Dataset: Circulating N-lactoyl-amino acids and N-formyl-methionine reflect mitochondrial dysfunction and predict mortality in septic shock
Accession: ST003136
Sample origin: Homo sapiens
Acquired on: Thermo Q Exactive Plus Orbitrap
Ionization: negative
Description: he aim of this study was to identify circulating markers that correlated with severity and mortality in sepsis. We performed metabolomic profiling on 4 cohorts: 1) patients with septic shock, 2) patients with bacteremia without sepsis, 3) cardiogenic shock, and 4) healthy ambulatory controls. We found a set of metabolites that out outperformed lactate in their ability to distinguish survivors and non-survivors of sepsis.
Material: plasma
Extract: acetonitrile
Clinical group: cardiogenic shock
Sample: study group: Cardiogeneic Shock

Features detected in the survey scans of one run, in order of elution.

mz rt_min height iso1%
99.007 4.64 5.6e5 -
94.981 4.64 2.5e5 -
119.017 4.64 2.2e5 -
100.986 4.64 1.9e5 -
234.976 4.64 1.7e5 -
141.067 4.64 1.6e5 -
326.125 4.64 1.5e5 -
244.032 4.64 1.2e5 -
286.079 4.64 1.2e5 -
164.978 4.64 9.4e4 -
182.989 4.64 7.7e4 -
142.996 4.64 6.9e4 -
296.099 4.64 6.1e4 -
365.135 4.64 6.1e4 -
152.048 4.64 5.9e4 -
141.011 4.64 4.1e4 -
76.970 4.64 3.8e4 -
127.051 4.64 3.7e4 -
173.082 4.64 2.9e4 -
101.036 4.64 2.9e4 -
198.114 4.66 3.5e5 -
334.126 4.66 3.4e5 -
102.056 4.66 1.6e5 -
202.109 4.66 1.2e5 -
178.072 4.66 1.1e5 -
332.145 4.66 8.1e4 -
375.152 4.66 5.9e4 -
144.975 4.66 5.4e4 -
243.135 4.66 4.9e4 -
159.078 4.66 4.6e4 -
325.077 4.66 4.4e4 -
210.077 4.66 4.1e4 -
132.030 4.66 3.6e4 -
217.960 4.66 3.5e4 -
192.088 4.66 3.4e4 -
180.952 4.66 3.3e4 -
159.066 4.66 3.1e4 -
171.020 4.66 2.9e4 -
103.004 4.68 6.6e5 3
213.113 4.68 1.4e5 -
112.015 4.68 1.2e5 -
221.951 4.68 7.9e4 -
428.041 4.68 3.6e4 -
204.014 4.70 8.6e5 -
266.014 4.70 2.1e5 -
286.017 4.70 2.0e5 -
469.056 4.70 1.6e5 -
244.006 4.70 1.3e5 -
346.038 4.70 1.0e5 -
368.020 4.70 8.5e4 -
225.996 4.70 6.1e4 -
129.092 4.70 5.3e4 -
321.994 4.70 4.6e4 -
142.087 4.72 2.7e5 -
504.132 4.72 1.7e5 -
189.077 4.72 1.2e5 -
173.093 4.72 3.3e4 -
214.102 4.74 3.7e5 -
226.058 4.74 2.8e5 -
403.122 4.74 2.0e5 -
608.049 4.74 1.7e5 -
283.078 4.74 1.6e5 -
199.098 4.74 1.0e5 -
297.145 4.74 9.1e4 -
106.044 4.74 9.0e4 -
125.900 4.74 7.4e4 -
201.113 4.74 6.5e4 -
213.095 4.74 4.7e4 -
594.079 4.74 3.6e4 -
134.036 4.74 3.4e4 -
122.000 4.76 2.3e5 -
267.010 4.76 1.6e5 -
211.001 4.76 1.5e5 -
322.065 4.76 1.1e5 -
107.050 4.76 7.9e4 -
125.900 4.76 7.3e4 -
311.666 4.76 6.6e4 -
135.971 4.76 4.6e4 -
272.062 4.76 3.0e4 -
103.004 4.78 7.0e5 -
365.071 4.78 5.8e5 9
222.135 4.78 5.2e5 8
111.031 4.78 3.8e5 -
112.015 4.78 3.5e5 -
163.040 4.78 3.0e5 -
466.205 4.78 2.8e5 22
464.240 4.78 2.2e5 -
283.030 4.78 2.1e5 -
673.192 4.78 1.9e5 35
401.062 4.78 1.8e5 -
399.096 4.78 1.7e5 -
208.061 4.78 1.4e5 -
343.187 4.78 1.2e5 -
119.050 4.78 1.2e5 -
166.003 4.78 1.1e5 -
171.041 4.78 9.7e4 -
236.002 4.78 9.5e4 -
240.022 4.78 9.2e4 -
93.035 4.78 9.2e4 -
401.156 4.78 8.5e4 -
249.981 4.78 7.8e4 -
671.226 4.78 7.5e4 -
282.033 4.78 6.2e4 -
279.992 4.78 5.4e4 -
441.081 4.78 5.4e4 -
276.054 4.78 5.4e4 -
130.931 4.78 5.2e4 -
445.044 4.78 5.0e4 -
260.072 4.78 4.6e4 -
280.084 4.78 4.5e4 -
97.018 4.78 4.4e4 -
332.080 4.78 4.3e4 -
336.657 4.78 3.2e4 -
115.004 4.78 3.2e4 -
88.988 4.78 3.1e4 -
135.030 4.78 3.0e4 -
107.025 4.78 2.7e4 -
590.109 4.79 4.7e5 27
239.991 4.79 4.1e5 -
588.144 4.79 2.8e5 33
403.027 4.79 2.8e5 -
238.025 4.79 2.2e5 -
202.049 4.79 2.2e5 -
405.104 4.79 1.8e5 -
140.023 4.79 1.7e5 -
797.096 4.79 1.7e5 32
339.056 4.79 1.4e5 -
445.012 4.79 1.4e5 -
217.083 4.79 1.3e5 -
397.116 4.79 1.3e5 -
606.083 4.79 1.0e5 -
145.014 4.79 1.0e5 -
586.178 4.79 9.6e4 -
324.073 4.79 9.1e4 -
795.130 4.79 9.0e4 -
443.046 4.79 9.0e4 -
337.127 4.79 8.6e4 -
541.266 4.79 8.3e4 -
793.164 4.79 8.1e4 -
410.147 4.79 8.0e4 -
373.044 4.79 7.9e4 -
278.044 4.79 7.9e4 -
407.070 4.79 7.3e4 -
361.007 4.79 6.8e4 -
604.118 4.79 6.1e4 -
343.995 4.79 5.5e4 -
166.013 4.79 5.3e4 -
134.061 4.79 5.2e4 -
277.074 4.79 4.4e4 -
193.035 4.79 4.3e4 -
447.009 4.79 4.3e4 -
472.031 4.79 4.3e4 -
379.069 4.79 4.2e4 -
183.379 4.79 3.8e4 -
180.701 4.79 3.7e4 -
207.051 4.79 2.9e4 -
215.994 4.79 2.6e4 -
113.024 4.81 8.0e5 -
105.019 4.81 5.8e5 -
264.035 4.81 4.6e5 -
339.092 4.81 3.0e5 -
241.988 4.81 1.4e5 -
182.019 4.81 1.4e5 -
171.066 4.81 1.2e5 -
467.090 4.81 1.1e5 -
284.052 4.81 1.1e5 -
344.073 4.81 1.0e5 -
299.968 4.81 5.5e4 -
338.060 4.81 4.7e4 -
156.001 4.81 4.6e4 -
281.957 4.81 3.8e4 -
534.050 4.83 4.3e5 -
333.057 4.83 1.9e5 -
194.906 4.83 1.1e5 -
331.091 4.83 8.4e4 -
128.029 4.83 8.1e4 -
200.986 4.83 5.9e4 -
220.971 4.83 4.1e4 -
134.028 4.85 6.8e5 -
198.075 4.85 5.2e5 -
296.135 4.85 4.2e5 -
476.025 4.85 3.8e5 -
197.082 4.85 3.8e5 -
327.063 4.85 2.0e5 -
156.053 4.85 2.0e5 -
192.030 4.85 1.6e5 -
278.981 4.85 1.2e5 -
156.064 4.85 1.2e5 -
345.002 4.85 1.1e5 -
200.969 4.85 7.7e4 -
122.024 4.85 5.7e4 -
351.011 4.85 5.4e4 -
165.023 4.85 5.4e4 -
112.937 4.85 4.9e4 -
141.023 4.85 4.5e4 -
215.015 4.85 2.8e4 -
134.895 4.87 4.4e5 -
307.047 4.87 4.1e5 -
144.066 4.87 2.4e5 -
204.088 4.87 8.6e4 -
